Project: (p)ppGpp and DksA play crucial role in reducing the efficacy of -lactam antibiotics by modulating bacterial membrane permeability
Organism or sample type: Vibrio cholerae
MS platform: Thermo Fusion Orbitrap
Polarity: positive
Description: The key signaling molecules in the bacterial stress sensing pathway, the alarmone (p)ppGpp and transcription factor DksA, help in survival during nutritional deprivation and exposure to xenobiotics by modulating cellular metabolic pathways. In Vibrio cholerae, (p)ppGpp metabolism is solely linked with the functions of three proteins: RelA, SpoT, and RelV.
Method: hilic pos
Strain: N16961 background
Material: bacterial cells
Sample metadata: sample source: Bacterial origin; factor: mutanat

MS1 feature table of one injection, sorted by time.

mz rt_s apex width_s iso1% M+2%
113.046 293 6.3e3 14 - -
297.094 293 6.2e3 11 - -
279.134 293 5.3e3 7 - -
103.062 293 5.1e3 14 - -
663.105 294 2.5e4 19 21 -
316.089 294 2.3e4 18 - -
888.238 294 2.2e4 16 38 -
331.100 294 1.3e4 18 - -
681.058 294 1.2e4 14 - -
830.939 294 1.0e4 18 - -
270.083 294 8.9e3 16 - -
284.054 294 8.2e3 12 - -
621.142 294 7.9e3 14 - -
307.078 294 7.7e3 7 - -
615.404 294 7.5e3 16 - -
168.052 294 7.1e3 11 - -
814.965 294 6.6e3 18 - -
110.035 294 6.2e3 12 - -
326.050 294 6.2e3 14 - -
629.127 294 6.0e3 11 - -
386.153 294 5.8e3 7 - -
665.085 294 5.7e3 11 - -
332.084 294 5.4e3 12 - -
282.083 296 6.2e4 19 13 -
283.091 296 5.2e4 18 - -
323.052 296 4.7e4 21 - -
153.054 296 3.9e4 18 - -
183.063 296 3.2e4 19 - -
962.171 296 3.1e4 16 40 64
315.105 296 2.5e4 18 - -
850.283 296 2.2e4 12 - -
299.110 296 1.8e4 16 - -
566.183 296 1.5e4 14 - -
135.030 296 1.4e4 16 - -
628.132 296 1.2e4 16 - -
321.047 296 9.9e3 16 - -
583.186 296 8.8e3 11 - -
872.264 296 6.6e3 11 - -
329.084 296 6.5e3 14 - -
202.144 296 6.0e3 14 - -
